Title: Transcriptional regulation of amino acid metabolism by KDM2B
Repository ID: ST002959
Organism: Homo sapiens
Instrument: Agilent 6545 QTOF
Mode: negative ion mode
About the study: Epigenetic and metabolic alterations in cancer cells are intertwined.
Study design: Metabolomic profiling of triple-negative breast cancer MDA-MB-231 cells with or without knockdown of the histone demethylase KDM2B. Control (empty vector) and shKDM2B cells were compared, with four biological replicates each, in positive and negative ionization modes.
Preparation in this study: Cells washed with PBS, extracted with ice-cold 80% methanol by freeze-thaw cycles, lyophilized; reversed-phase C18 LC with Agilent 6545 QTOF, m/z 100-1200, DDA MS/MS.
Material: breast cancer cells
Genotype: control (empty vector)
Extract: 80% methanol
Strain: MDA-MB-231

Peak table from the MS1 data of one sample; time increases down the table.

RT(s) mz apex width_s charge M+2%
106 359.048 1.4e5 4 - -
106 854.129 1.3e5 3 - -
106 361.039 9.5e4 4 - -
106 325.015 9.4e4 5 - -
106 224.999 8.3e4 6 - -
106 564.048 7.0e4 4 - -
106 572.080 4.9e4 4 - -
106 424.977 4.6e4 10 - -
107 216.019 2.2e5 6 - -
107 408.011 2.1e5 5 - -
107 164.038 2.0e5 9 - -
107 368.963 1.1e5 5 - -
107 204.051 7.7e4 4 - -
107 381.030 5.2e4 3 - -
107 741.980 4.6e4 5 - -
107 576.910 4.6e4 18 - -
107 264.952 4.5e4 9 - -
107 274.025 4.2e4 5 - -
107 403.194 3.6e4 4 - -
108 427.010 3.6e5 4 1 -
108 310.978 3.3e5 6 - -
108 280.989 2.8e5 6 1 -
108 275.022 1.6e5 4 - -
108 161.044 1.3e5 11 - -
108 332.961 1.1e5 6 - -
108 448.992 1.1e5 4 - -
108 293.032 1.1e5 6 - -
108 291.053 1.1e5 5 - -
108 203.048 1.0e5 3 - -
108 390.944 5.9e4 6 - -
108 380.113 5.6e4 4 - -
108 296.963 5.5e4 5 - -
108 263.021 5.5e4 5 - -
108 308.934 5.4e4 5 - -
108 348.976 4.3e4 4 - -
108 323.043 3.8e4 6 - -
108 499.975 3.6e4 7 - -
108 275.997 3.6e4 4 - -
108 292.036 3.5e4 4 - -
108 364.082 2.5e5 4 1 -
108 342.076 1.7e5 6 1 -
108 198.917 1.0e5 9 - -
108 328.919 9.4e4 5 - -
108 330.916 6.7e4 5 - -
108 625.947 6.3e4 9 - -
108 306.936 6.2e4 4 - -
108 286.934 4.8e4 6 - -
108 300.120 3.7e4 5 - -
109 164.956 2.1e5 9 - -
109 261.023 1.0e5 6 - -
109 295.070 9.8e4 6 - -
109 603.965 6.1e4 8 - -
109 549.952 5.7e4 10 - -
109 604.905 4.7e4 11 1 -
109 260.026 4.4e4 4 - -
110 507.139 2.4e5 4 1 -
110 243.062 1.9e5 8 1 -
110 434.134 1.9e5 4 1 -
110 225.061 5.4e4 10 - -
110 228.064 5.0e4 10 - -
110 232.944 3.6e4 6 - -
110 302.099 3.5e5 4 - -
110 142.995 2.6e5 9 - -
110 503.959 9.7e4 14 - -
110 180.972 8.5e4 8 - -
110 585.929 8.2e4 8 - -
110 660.156 7.7e4 5 - -
110 682.140 7.1e4 4 1 -
110 152.882 5.6e4 7 - -
110 162.838 4.9e4 9 - -
110 234.894 4.3e4 9 - -
110 150.886 4.3e4 9 - -
110 368.079 3.8e4 3 - -
111 204.042 1.7e5 3 - -
111 755.076 1.2e5 11 1 -
111 150.055 8.8e4 4 - -
111 338.988 7.7e4 9 - -
111 144.034 7.7e4 9 - -
111 231.098 5.4e4 4 - -
112 131.034 6.5e4 8 - -
112 433.103 4.6e4 9 - -
112 646.074 4.2e4 7 - -
112 203.034 4.1e4 4 - -
113 526.089 3.0e5 5 1 42
113 566.107 2.0e5 5 1 -
113 548.069 1.9e5 5 1 39
113 348.047 1.2e5 5 - -
113 358.076 1.1e5 4 1 -
113 558.098 1.0e5 4 1 -
113 160.841 6.0e4 14 - -
113 937.269 5.4e4 4 1 -
113 504.108 4.7e4 6 - -
113 154.061 4.1e4 3 - -
113 975.126 4.1e4 6 1 -
113 170.943 3.8e4 6 - -
113 500.119 2.6e5 6 1 -
113 326.092 1.1e5 7 1 -
113 502.028 4.8e4 3 - -
114 240.048 1.1e5 9 - -
114 891.224 8.5e4 4 - -
